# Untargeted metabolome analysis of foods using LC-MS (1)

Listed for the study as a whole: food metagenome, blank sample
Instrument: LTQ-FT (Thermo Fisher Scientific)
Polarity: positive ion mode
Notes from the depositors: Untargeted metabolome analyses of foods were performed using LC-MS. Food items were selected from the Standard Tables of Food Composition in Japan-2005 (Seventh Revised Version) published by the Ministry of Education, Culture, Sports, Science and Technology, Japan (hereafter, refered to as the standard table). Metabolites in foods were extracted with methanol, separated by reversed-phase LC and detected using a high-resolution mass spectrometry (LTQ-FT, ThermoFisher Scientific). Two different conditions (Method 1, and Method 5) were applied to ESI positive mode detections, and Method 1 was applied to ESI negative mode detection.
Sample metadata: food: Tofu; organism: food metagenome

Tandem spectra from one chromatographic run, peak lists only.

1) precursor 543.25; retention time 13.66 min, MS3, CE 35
253.3402 100

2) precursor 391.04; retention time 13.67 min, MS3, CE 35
213.0769 1
216.9429 1
240.9933 3
257.0190 9
285.0933 2
300.9758 28
303.0665 8
305.0226 5
318.9930 2
327.0293 2
329.0607 19
345.0506 18
347.0130 6
348.8688 4
373.0526 100

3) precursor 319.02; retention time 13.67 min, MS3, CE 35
203.2244 16
213.1200 28
239.5813 4
274.9428 100
292.9469 21

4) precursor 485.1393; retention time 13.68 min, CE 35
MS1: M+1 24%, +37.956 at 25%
146.0645 3
304.9462 8
323.0248 100
467.2247 2
476.6722 1

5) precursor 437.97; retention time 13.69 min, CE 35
291.0443 2
309.0768 2
348.1202 2
393.9479 100
418.9959 1
420.0056 2

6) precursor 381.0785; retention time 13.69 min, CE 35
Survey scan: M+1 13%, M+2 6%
170.0706 6
193.0609 12
200.9734 98
218.2433 7
219.0396 85
233.1641 34
235.2519 6
249.2277 6
251.1486 61
261.2484 12
284.7890 16
318.9724 7
336.9720 42
345.2366 13
349.0134 10
356.1124 12
362.7147 100
363.3758 52

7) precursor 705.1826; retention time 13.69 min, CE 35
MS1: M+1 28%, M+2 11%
525.3116 1
543.2089 100

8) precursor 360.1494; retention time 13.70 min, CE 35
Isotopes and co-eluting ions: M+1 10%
111.9781 4
144.9189 7
146.9525 6
163.0463 4
198.1044 21
228.1501 5
231.0628 6
243.7768 3
245.0941 3
280.1302 5
288.9074 21
296.0467 5
307.2476 3
316.1833 8
324.2640 41
325.0101 99
342.0641 50
342.8956 100

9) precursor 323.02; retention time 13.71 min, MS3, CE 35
127.8952 1
146.0598 85
249.7034 1
263.0748 2
304.8849 100

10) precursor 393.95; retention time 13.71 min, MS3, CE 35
201.9333 54
214.0573 2
219.8384 3
231.8634 1
241.8351 3
243.8683 2
257.9087 2
259.9423 9
264.0044 2
285.8605 16
303.9534 76
313.7322 2
321.8960 3
330.0039 54
331.9939 12
347.9701 100
357.9518 2
375.8260 8

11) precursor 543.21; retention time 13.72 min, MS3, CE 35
306.0250 100

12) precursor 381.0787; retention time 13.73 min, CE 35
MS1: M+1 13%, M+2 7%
135.1560 8
188.1091 8
200.9857 92
219.0263 66
233.1007 15
240.9458 12
251.0142 29
252.2886 11
285.0721 9
291.0266 8
330.0634 7
336.0198 11
336.9821 74
345.4053 11
362.2492 52
363.0638 100
371.4053 32
372.2761 39

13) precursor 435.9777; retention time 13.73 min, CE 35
291.1257 3
309.0907 2
348.1550 2
394.0142 100
419.0265 3
420.0976 2

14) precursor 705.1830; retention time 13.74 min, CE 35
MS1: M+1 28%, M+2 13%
525.2037 1
543.1917 100

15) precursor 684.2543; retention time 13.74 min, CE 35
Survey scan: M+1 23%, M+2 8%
325.0675 14
429.0095 6
486.8833 23
490.1412 3
491.9863 21
493.8088 8
504.3220 3
505.0265 42
549.8039 8
551.4155 6
554.7237 4
619.9461 3
633.2028 3
636.9579 12
639.7693 100
652.1795 4
665.9146 3
667.3408 3

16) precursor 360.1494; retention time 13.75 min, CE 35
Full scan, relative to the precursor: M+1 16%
145.1829 5
162.8331 3
179.8913 4
181.0994 2
231.0675 4
258.8491 3
276.7416 2
288.7182 8
296.1945 2
306.1164 4
306.7853 6
316.2285 4
322.1539 2
323.3885 3
324.2661 19
324.9604 100
342.1729 36
342.8632 62

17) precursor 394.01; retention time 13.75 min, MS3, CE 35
143.8652 2
173.9005 2
201.9776 53
213.8621 3
217.9760 2
219.8535 3
231.7251 1
241.9371 2
259.8148 9
260.4223 1
285.8980 16
303.9223 76
321.6198 2
329.8862 60
332.0229 19
347.9812 100
357.8729 2
375.7775 8

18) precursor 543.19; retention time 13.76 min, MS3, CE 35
197.5766 54
294.3055 85
495.1894 100

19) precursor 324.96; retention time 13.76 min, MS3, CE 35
288.8702 100

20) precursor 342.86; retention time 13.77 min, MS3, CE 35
241.4654 100
250.2318 46
280.5600 77

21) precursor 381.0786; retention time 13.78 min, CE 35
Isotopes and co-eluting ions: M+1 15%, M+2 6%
170.1226 3
193.0555 2
200.8828 51
219.0126 84
234.2061 7
241.9898 4
249.1785 5
251.1535 35
282.3457 4
316.2229 4
319.1293 4
321.0321 3
335.3759 5
336.9276 80
345.1425 24
362.0649 22
363.0063 100
371.3736 14

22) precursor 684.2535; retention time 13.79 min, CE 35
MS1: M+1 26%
273.9221 4
289.2564 9
324.8273 13
340.9266 4
451.0175 9
478.0760 6
487.2413 17
492.0154 34
494.2802 6
504.8423 40
512.5858 7
529.7192 14
567.1478 6
587.3537 7
593.8190 9
639.8738 100
666.0471 13
675.3058 24

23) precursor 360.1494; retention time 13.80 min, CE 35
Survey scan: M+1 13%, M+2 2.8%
127.0160 3
198.1248 10
231.0367 4
242.1016 4
254.0636 4
272.0810 4
277.2885 4
287.0173 3
288.8400 16
296.2394 4
298.2912 3
307.0348 12
316.2617 9
324.2770 24
325.0015 100
332.2798 7
342.2137 53
342.9863 73

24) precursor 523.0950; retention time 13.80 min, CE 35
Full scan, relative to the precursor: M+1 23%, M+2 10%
245.0452 4
331.2426 5
334.3386 3
343.0297 15
349.0691 19
352.8865 3
361.0682 100
374.2812 4
385.1762 2
408.0925 8
419.1069 2
422.9761 3
438.5293 2
442.5244 5
461.0428 7
476.5363 7
479.3853 7
505.2756 5

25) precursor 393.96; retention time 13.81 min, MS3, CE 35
201.9508 48
213.9442 2
217.9802 1
219.8434 5
231.7245 2
241.8495 4
243.9706 1
260.0360 11
264.0016 2
269.9796 1
286.0141 17
303.9277 72
313.9562 4
329.9743 66
331.9835 11
347.9790 100
358.0312 3
376.0125 9

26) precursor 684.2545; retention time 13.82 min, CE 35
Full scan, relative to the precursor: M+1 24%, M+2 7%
324.8177 21
417.9957 21
485.9611 42
487.1521 100
492.0338 18
494.0159 29
504.7021 97
512.5178 34
522.2043 50
568.3818 11
607.0838 21
629.4189 21
639.9197 12

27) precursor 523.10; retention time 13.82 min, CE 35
229.0391 3
289.9723 3
312.2437 4
330.9514 3
342.8815 16
345.3491 3
349.1188 4
361.0800 100
362.2455 3
407.4174 5
408.3168 5
439.0391 8
441.2134 6
488.2831 3
490.8192 4
493.6543 3
504.9399 9
511.7114 5

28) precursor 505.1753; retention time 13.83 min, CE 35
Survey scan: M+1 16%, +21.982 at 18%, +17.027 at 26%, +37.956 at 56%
237.2301 7
280.7140 14
284.9392 9
312.8978 21
324.8661 70
330.9843 12
342.7107 30
355.3169 6
376.1356 55
407.0791 72
415.6624 8
451.3011 6
466.0566 18
467.1302 9
483.1068 10
486.8932 100
488.3235 6
495.8214 11

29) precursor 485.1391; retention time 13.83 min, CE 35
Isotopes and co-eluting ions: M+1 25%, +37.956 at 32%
147.0525 2
194.8668 5
305.2035 7
306.0696 7
322.9713 64
324.1091 100
357.2177 2
389.8918 2
395.6610 5
408.3505 2
413.0060 1
430.5176 1
445.0034 3
462.0600 3
467.9335 6
469.0792 2

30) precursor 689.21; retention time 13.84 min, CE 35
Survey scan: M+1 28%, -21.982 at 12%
509.3419 1
527.2245 100
